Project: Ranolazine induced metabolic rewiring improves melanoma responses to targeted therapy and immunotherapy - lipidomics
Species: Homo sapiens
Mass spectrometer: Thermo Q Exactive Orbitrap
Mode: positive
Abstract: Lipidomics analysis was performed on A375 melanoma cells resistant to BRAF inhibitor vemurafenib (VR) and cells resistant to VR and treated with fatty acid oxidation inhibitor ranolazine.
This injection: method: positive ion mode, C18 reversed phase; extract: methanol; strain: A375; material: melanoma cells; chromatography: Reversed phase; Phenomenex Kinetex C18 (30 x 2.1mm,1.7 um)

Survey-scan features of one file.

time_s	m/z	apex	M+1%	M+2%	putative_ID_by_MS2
146	876.560	4.2e5	50	-
146	834.528	3.8e5	70	-
148	625.520	2.2e6	49	-
148	902.576	2.1e6	56	-
148	885.549	8.2e5	53	-
148	575.504	6.7e5	46	-
148	601.520	5.9e5	46	-
148	907.531	4.1e5	50	-
148	748.514	3.9e5	-	-	PS 33:1, C39H74NO10P [M+H]+
148	878.575	3.8e5	51	-
148	810.528	3.5e5	48	-
149	132.139	7.7e6	8	-
149	717.555	5.8e5	48	-
149	786.528	4.5e5	47	-	PS 36:3, C42H76NO10P [M+H]+
149	613.520	4.4e5	-	-
149	774.529	3.5e5	-	-
149	419.316	3.2e5	26	-
150	736.513	4.6e5	-	-	PS 32:0, C38H74NO10P [M+H]+
152	675.544	6.9e6	42	10	SM 32:1;O2, C37H75N2O6P [M+H]+
152	762.528	5.6e6	44	-	PS 34:1, C40H76NO10P [M+H]+
152	678.507	3.8e6	40	10	PC 28:0, C36H72NO8P [M+H]+
152	702.508	5.8e5	-	-	PC 30:2, C38H72NO8P [M+H]+
152	752.521	5.0e5	49	-	PC 34:5, C42H74NO8P [M+H]+
152	651.535	4.4e5	50	-
152	928.591	3.6e5	61	-
152	551.503	3.3e5	-	-
153	683.463	5.2e7	44	11
153	642.437	1.5e7	42	11
153	701.559	1.4e7	44	-	SM 34:2;O2, C39H77N2O6P [M+H]+
153	627.535	1.2e7	44	-
153	904.591	1.1e7	55	18
153	887.564	4.7e6	52	19
153	577.519	4.3e6	37	9	C37H69O4+
153	788.543	3.7e6	46	-
153	712.514	2.6e6	53	-
153	766.560	2.3e6	41	-
153	836.544	2.1e6	54	-
153	742.526	1.5e6	50	-
153	625.410	1.2e6	48	-
153	749.531	8.6e5	45	-
153	807.586	7.1e5	-	-
153	909.546	6.4e5	51	29
153	880.591	5.5e5	57	-	C45H87NO13P+
153	698.500	4.9e5	46	-
153	670.469	4.9e5	-	-
153	863.564	3.2e5	56	-
154	704.522	9.2e6	42	-	PC 30:1, C38H74NO8P [M+H]+
154	778.538	1.8e6	51	-	PC 36:6, C44H76NO8P [M+H]+
154	728.522	1.7e6	48	-	PC 32:3, C40H74NO8P [M+H]+
154	603.535	1.5e6	46	-	C39H72O5 [M+H-H2O]+
154	653.550	8.8e5	53	-
154	930.606	7.8e5	58	-
154	812.543	4.9e5	-	-
155	689.559	7.3e6	43	9
155	838.559	4.2e6	54	-
155	754.537	3.0e6	-	-
155	776.544	1.5e6	46	-	C41H78NO10P [M+H]+
155	762.575	6.1e5	41	-
155	716.524	4.7e5	-	-	C39H75NO8P+
155	748.548	3.4e5	-	-
157	804.553	2.4e6	50	-	PC 38:7, C46H78NO8P [M+H]+
157	692.522	2.1e6	43	-	PC 29:0, C37H74NO8P [M+H]+
157	814.559	1.6e6	50	-
157	719.570	1.5e6	41	-
157	801.552	1.4e6	-	-
157	1024.678	1.2e6	57	20
157	764.542	9.2e5	42	-
157	429.373	4.0e5	-	-
157	723.487	3.8e5	53	-
158	730.538	1.2e7	44	-	C40H77NO8P+
158	664.528	9.2e5	38	-	PC O-28:0, C36H74NO7P [M+H]+
158	715.575	5.6e5	-	-	SM 35:2;O2, C40H79N2O6P [M+H]+
158	447.347	5.4e5	32	-
158	854.568	4.9e5	52	-
159	790.559	1.5e7	48	-
159	780.553	6.9e6	50	-
159	718.538	5.2e6	44	-
159	830.568	1.7e6	52	-
159	788.591	1.6e6	49	-
159	840.573	1.6e6	56	89
159	605.550	1.6e6	46	-
159	838.606	1.4e6	48	-
159	750.564	9.5e5	34	-
159	655.565	4.2e5	-	-
159	932.621	3.9e5	-	-
159	888.621	3.2e5	40	-
160	703.574	6.9e7	44	11
160	756.553	1.4e7	48	-
160	764.590	7.5e6	45	-
160	814.606	2.7e6	42	-
160	761.627	1.2e6	-	-
160	776.584	1.2e6	40	-
160	823.652	8.9e5	57	-
160	725.556	7.5e5	-	-
160	816.574	7.5e5	43	86
160	837.668	5.4e5	49	-
162	706.538	4.4e7	43	10	PC 30:0, C38H76NO8P [M+H]+
162	744.553	5.7e6	48	-	C41H79NO8P+
162	729.590	1.7e6	-	-
162	802.606	1.1e6	45	-
162	738.506	4.9e5	41	-	C39H74NNaO8P+
162	678.542	4.3e5	-	-
163	732.553	1.3e8	45	-
163	806.568	2.4e7	51	-
163	790.606	2.1e7	49	13
163	770.568	4.6e6	51	-
163	1464.099	4.6e6	88	43
163	864.622	3.4e6	55	-
163	849.668	2.2e6	53	-
163	794.566	1.8e6	56	-
163	755.540	1.6e6	-	-
163	1438.082	1.4e6	90	-
163	863.684	1.0e6	53	-
163	856.583	8.1e5	56	-
163	1488.095	7.5e5	92	-
163	828.621	6.9e5	50	-
163	1462.079	6.3e5	77	-
163	828.549	3.5e5	40	-
164	782.568	2.1e7	48	-
164	816.622	1.8e7	50	-
164	832.584	1.8e7	56	-	C48H82NO8P [M+H]+
164	1490.114	4.8e6	96	-
164	840.622	3.2e6	55	-
164	717.590	2.5e6	-	-	SM 35:1;O2, C40H81N2O6P [M+H]+
164	890.637	2.5e6	51	-
164	875.684	2.0e6	55	-
164	778.607	1.7e6	42	-
164	764.558	1.5e6	55	-
164	706.589	1.4e6	-	-
164	764.522	1.3e6	57	-
164	820.583	1.2e6	54	-
164	889.699	9.9e5	62	-
164	1452.098	6.8e5	98	45
164	882.599	6.5e5	44	-	PC 44:10, C52H84NO8P [M+H]+
164	1476.104	4.2e5	91	-
164	369.351	3.8e5	28	-
164	714.543	3.8e5	50	-
164	861.667	3.5e5	-	-
165	758.569	1.2e8	47	-
165	808.583	3.0e7	50	-
165	720.553	1.2e7	42	10	PC 31:0, C39H78NO8P [M+H]+
165	866.637	4.1e6	54	19
165	690.543	1.8e6	42	-	PC O-30:1, C38H76NO7P [M+H]+
165	1478.114	9.3e5	91	90
165	690.507	7.8e5	38	-
165	858.598	7.0e5	56	-	PC 42:8, C50H84NO8P [M+H]+
165	925.698	3.3e5	-	-
167	784.584	5.2e7	48	-
167	746.569	3.6e7	47	-
167	834.599	1.1e7	50	-
167	842.637	6.1e6	54	-
167	804.621	4.1e6	47	14
167	692.558	3.8e6	41	-
167	716.522	3.2e6	43	-	C39H75NO8P+
167	722.512	3.1e6	45	-	C41H73NO7P+
167	892.651	1.4e6	64	-
167	740.522	1.2e6	49	-
167	844.606	7.5e5	52	-
167	901.699	6.2e5	-	-
168	772.584	2.1e7	48	-	C43H82NO8P [M+H]+
168	716.558	2.8e6	45	-
168	830.637	2.2e6	50	-
168	865.696	3.2e5	-	-
169	734.568	1.0e8	44	11
169	748.528	7.1e6	47	-
169	766.537	6.1e6	50	-	C43H77NO8P+
169	792.589	5.2e6	56	-
169	792.622	4.9e6	50	-
169	742.537	3.7e6	49	-	C41H77NO8P+
169	731.606	3.6e6	48	-
169	766.573	2.9e6	45	-
169	742.574	2.1e6	41	-
169	1492.127	2.1e6	87	-
169	1468.129	1.6e6	-	-
169	822.598	1.1e6	48	-	C47H85NO8P+
169	1467.118	8.4e5	-	-
169	816.587	6.5e5	58	-
169	851.683	5.0e5	48	-
169	736.529	4.5e5	53	-
169	674.513	4.0e5	-	-
170	760.584	2.8e8	47	-	C42H82NO8P [M+H]+
170	818.637	1.1e7	51	11
170	768.589	4.4e6	50	-
170	1494.145	4.0e6	83	45
170	706.573	1.3e6	43	-
170	819.607	1.0e6	-	-
170	877.700	9.5e5	54	-
170	891.715	6.0e5	-	-
170	190.144	4.3e5	-	-
172	724.527	9.6e6	45	19
172	794.604	7.0e6	51	-
172	774.543	2.7e6	51	-	C45H77NO7P+
172	798.598	2.1e6	55	-
172	1484.102	8.3e5	78	56
172	860.615	6.8e5	52	-
172	536.165	6.3e5	40	24
173	786.600	1.3e8	49	-
173	750.543	1.7e7	45	-
173	748.584	1.4e7	48	10
173	810.599	1.2e7	50	-	PC 38:4, C46H84NO8P [M+H]+
